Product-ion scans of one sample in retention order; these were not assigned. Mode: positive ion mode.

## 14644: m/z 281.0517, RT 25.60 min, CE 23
m=281.0516;h=1000 / m=146.8504;h=320 / m=104.0483;h=330 / m=103.1122;h=466

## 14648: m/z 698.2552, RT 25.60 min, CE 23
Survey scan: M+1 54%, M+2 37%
m=409.6980;h=318 / m=369.1218;h=848 / m=348.2099;h=274 / m=295.1036;h=1000 / m=239.0949;h=848 / m=81.9891;h=266

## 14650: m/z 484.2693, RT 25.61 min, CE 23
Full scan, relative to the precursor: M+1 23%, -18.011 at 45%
m=484.2733;h=1000 / m=431.1021;h=434 / m=356.8508;h=396 / m=241.8359;h=528 / m=145.8721;h=461 / m=80.0642;h=430

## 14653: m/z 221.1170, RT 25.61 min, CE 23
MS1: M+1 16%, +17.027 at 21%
m=221.1173;h=1000 / m=158.5616;h=53 / m=146.5241;h=54 / m=138.6860;h=54 / m=90.9766;h=335 / m=86.7759;h=58 / m=57.6942;h=50

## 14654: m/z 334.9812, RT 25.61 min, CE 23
m=259.6866;h=859 / m=205.0227;h=1000 / m=178.7233;h=678 / m=174.2318;h=683 / m=153.2275;h=797 / m=131.2500;h=614 / m=106.4940;h=682 / m=80.3377;h=687 / m=71.6341;h=564 / m=63.0836;h=688 / m=56.4142;h=629

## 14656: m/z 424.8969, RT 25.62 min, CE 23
m=406.3798;h=1000 / m=348.6627;h=965 / m=53.0196;h=954

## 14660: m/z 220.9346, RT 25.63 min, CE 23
m=197.0527;h=158 / m=94.9982;h=157 / m=94.0878;h=170 / m=90.9766;h=1000 / m=89.0452;h=149 / m=86.9213;h=140 / m=56.0023;h=168

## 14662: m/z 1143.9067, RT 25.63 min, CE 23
m=1068.4734;h=1000 / m=483.0950;h=873 / m=281.3170;h=824 / m=247.7339;h=858 / m=161.9064;h=706

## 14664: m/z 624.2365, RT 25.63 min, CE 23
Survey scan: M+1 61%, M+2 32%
m=620.4124;h=688 / m=502.0776;h=728 / m=448.1692;h=732 / m=369.1224;h=947 / m=361.0070;h=621 / m=319.2602;h=746 / m=295.1035;h=1000 / m=252.7140;h=824 / m=239.0951;h=644 / m=223.8793;h=852 / m=221.0843;h=734 / m=204.8073;h=659 / m=201.0686;h=636 / m=176.0195;h=678

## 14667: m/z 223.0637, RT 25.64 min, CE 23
m=223.0639;h=1000 / m=175.9660;h=68 / m=58.0248;h=87

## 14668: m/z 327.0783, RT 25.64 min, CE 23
m=327.0784;h=1000 / m=197.9089;h=290 / m=126.9335;h=287 / m=111.0639;h=274 / m=71.0324;h=269 / m=60.8898;h=282 / m=60.0476;h=329 / m=54.0540;h=273 / m=54.0464;h=319

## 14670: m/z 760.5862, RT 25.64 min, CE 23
m=505.1055;h=626 / m=504.1068;h=221 / m=503.1067;h=296 / m=431.0875;h=425 / m=430.0905;h=204 / m=429.0900;h=334 / m=417.0358;h=417 / m=361.0268;h=364 / m=360.0281;h=221 / m=359.0283;h=375 / m=357.0683;h=286 / m=355.0704;h=455 / m=301.0591;h=532 / m=300.0631;h=381 / m=299.0615;h=1000 / m=283.0483;h=151 / m=282.0516;h=186 / m=281.0519;h=316 / m=239.0949;h=309 / m=221.0849;h=164 / m=184.0740;h=175 / m=149.0451;h=174

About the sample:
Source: Homo sapiens
Instrument: Thermo Orbitrap Exploris 240
Sample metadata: treatment: mock infection; time: 24 hours post infection; strain: HFF-hTERT fibroblasts; material: cultured fibroblast cells; sample source: Primary human fibroblast cells (HFF)
Project: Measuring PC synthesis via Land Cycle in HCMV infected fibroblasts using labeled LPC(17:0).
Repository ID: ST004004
